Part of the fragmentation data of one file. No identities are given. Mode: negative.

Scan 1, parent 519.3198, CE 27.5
# TALL (>25%)
519.3185 71.0127 59.0127
# MEDIUM (5-25%)
399.2403 357.2649 119.0343 113.0236 101.0235 89.0234 85.0284 73.0284
# SHORT (<5%)
477.2360 161.0449 83.0128

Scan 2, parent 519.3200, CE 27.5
# TALL (>25%)
519.3188 71.0127 59.0127
# MEDIUM (5-25%)
399.2401 357.2657 161.0451 119.0343 113.0236 101.0235 89.0234 85.0285 73.0284
# SHORT (<5%)
83.0129

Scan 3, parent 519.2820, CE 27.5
# TALL (>25%)
59.0126
# MEDIUM (5-25%)
459.2575 417.2504 399.2396 357.2654 119.0342 113.0235 101.0235 89.0234 85.0284 71.0127
# SHORT (<5%)
73.0283

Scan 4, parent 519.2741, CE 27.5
# TALL (>25%)
59.0126
# MEDIUM (5-25%)
457.3304 437.4966 418.0145 277.2156 225.1142 119.9541 78.9579 61.9871

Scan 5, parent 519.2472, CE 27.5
# TALL (>25%)
315.0515 314.0438 299.0205 271.0252 243.0302 113.0236 89.0234 85.0285 71.0127 61.9872 59.0127
# MEDIUM (5-25%)
501.1965 433.2460 415.2348 316.0551 300.0273 295.0922 285.0402 257.0462 255.0304 249.0615 227.0351 209.1181 199.0393 149.0450 148.0520 131.0346 125.0236 101.0235 99.0078 95.0129 87.0076 75.0076 73.0284 72.9920 69.9071

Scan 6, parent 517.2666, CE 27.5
# TALL (>25%)
59.0127
# MEDIUM (5-25%)
415.2346 71.0127
# SHORT (<5%)
101.0234

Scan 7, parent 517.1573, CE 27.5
# TALL (>25%)
89.0234 88.9870 59.0126
# MEDIUM (5-25%)
267.0727 249.0622 113.0236 87.0077 85.0285 75.0077 72.9920 71.0127 60.9919
# SHORT (<5%)
99.0079 88.0032

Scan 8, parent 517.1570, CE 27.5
# TALL (>25%)
89.0234 88.9870
# MEDIUM (5-25%)
88.0030 87.0077 71.0127 60.9919 59.0127

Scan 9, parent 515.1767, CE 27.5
# TALL (>25%)
87.0077
# MEDIUM (5-25%)
88.0030 59.0126
# SHORT (<5%)
71.0127

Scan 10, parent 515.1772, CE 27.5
# TALL (>25%)
87.0077
# MEDIUM (5-25%)
88.0029 59.0126

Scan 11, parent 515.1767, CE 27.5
# TALL (>25%)
87.0077
# MEDIUM (5-25%)
88.0030 59.0126
# SHORT (<5%)
71.0127

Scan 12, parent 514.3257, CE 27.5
# TALL (>25%)
61.9871

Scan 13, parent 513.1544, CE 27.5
# TALL (>25%)
431.1508
# MEDIUM (5-25%)
453.1329 432.1547 395.1304 389.1029 349.0717 337.1092 319.0979 255.1032
# SHORT (<5%)
390.1081 214.0637

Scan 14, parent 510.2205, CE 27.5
# TALL (>25%)
61.9872
# MEDIUM (5-25%)
59.0127

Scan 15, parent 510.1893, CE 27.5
# TALL (>25%)
466.1992 180.0663
# MEDIUM (5-25%)
467.2022 448.1885 436.1877 282.1375 281.1305 267.1145 253.0988 239.1190 225.1032 162.0919 152.0712 136.0761 108.0445 61.9872 59.0127
# SHORT (<5%)
71.0127

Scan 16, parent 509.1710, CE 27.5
# TALL (>25%)
509.1707 80.9641
# MEDIUM (5-25%)
225.0074 164.9859 152.9857 148.9909 94.9798 79.9563 78.9848 71.0127 61.9872 59.0126
# SHORT (<5%)
449.2381 206.9967 134.9751 125.0236 122.9750 106.9798 101.0234 89.0233 88.9870 85.0284 73.0284

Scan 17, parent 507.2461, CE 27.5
# TALL (>25%)
447.2238 71.0127 59.0126
# MEDIUM (5-25%)
448.2273 315.1817 161.0449 131.0342 113.0236 101.0235 89.0234 85.0284 73.0284
# SHORT (<5%)
149.0449 99.0076 96.9591 83.0128

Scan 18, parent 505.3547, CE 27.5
# TALL (>25%)
505.3553 443.3539
# MEDIUM (5-25%)
444.3577 139.1122 111.0807
# SHORT (<5%)
461.3640 427.3232 239.1651 137.0965 71.0482 59.0118

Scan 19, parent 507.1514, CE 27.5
# TALL (>25%)
131.0343 101.0235 89.0234 85.0284 71.0127 59.0127
# MEDIUM (5-25%)
447.1308 375.1992 374.2273 285.0774 284.0699 270.0536 269.0461 255.0301 254.0225 213.1496 195.1388 191.0557 183.1386 161.0451 149.0452 119.0342 113.0236 99.0078 87.0078 83.0128 73.0284 72.9920
# SHORT (<5%)
447.2693 432.1060 327.0975 57.0333

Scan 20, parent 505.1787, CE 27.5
# TALL (>25%)
149.0450 89.0234
# MEDIUM (5-25%)
131.0343 96.9592 71.0127
# SHORT (<5%)
73.0284

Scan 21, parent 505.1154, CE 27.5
# TALL (>25%)
121.0287
# MEDIUM (5-25%)
505.1151 417.0985
# SHORT (<5%)
313.0725

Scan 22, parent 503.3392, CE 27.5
# TALL (>25%)
503.3404 441.3381 245.0434
# MEDIUM (5-25%)
442.3415 275.2021 231.2120 171.0060 152.9953 139.1122 137.0966 111.0807 78.9579
# SHORT (<5%)
459.3485 301.2181 245.1540 97.0647 71.0489 59.0125

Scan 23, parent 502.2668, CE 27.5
# TALL (>25%)
61.9872

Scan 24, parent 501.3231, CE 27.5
# TALL (>25%)
501.3233 205.1596
# MEDIUM (5-25%)
457.3340 249.1497 189.1283
# SHORT (<5%)
458.3404 414.3465 413.3423 397.3127 253.1825 206.1628 187.1124 59.0124

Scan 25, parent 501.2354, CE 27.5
# TALL (>25%)
59.0126
# MEDIUM (5-25%)
113.0236 101.0233 89.0235 85.0285 73.0284 71.0127
# SHORT (<5%)
415.2339

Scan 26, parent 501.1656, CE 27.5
# TALL (>25%)
96.9592
# MEDIUM (5-25%)
98.0238

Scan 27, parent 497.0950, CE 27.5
# TALL (>25%)
345.0832 139.0394
# MEDIUM (5-25%)
346.0875 183.0298 165.0188 97.0285 71.0491
# SHORT (<5%)
140.0430 95.0493

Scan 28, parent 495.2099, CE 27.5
# TALL (>25%)
91.0028 61.9872
# MEDIUM (5-25%)
241.1449 138.0192 101.0236 89.0234 88.9871 85.0285 72.9920 71.0127 59.0128
# SHORT (<5%)
113.0238

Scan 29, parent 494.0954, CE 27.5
# TALL (>25%)
61.9872
# MEDIUM (5-25%)
431.0990 285.0408 284.0333 255.0303 227.0349

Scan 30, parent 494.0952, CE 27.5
# TALL (>25%)
431.0991 311.0568 283.0618 61.9872
# MEDIUM (5-25%)
432.1025 341.0671 312.0602 117.0337 59.0126
# SHORT (<5%)
284.0652 163.0393 161.0242 71.0126

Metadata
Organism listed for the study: Lespedeza thunbergii subsp. Formosa
MS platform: Q Exactive
Study: Reference metabolome of Lespedeza thunbergii subsp. Formosa, several tissues, redundant spectra removed
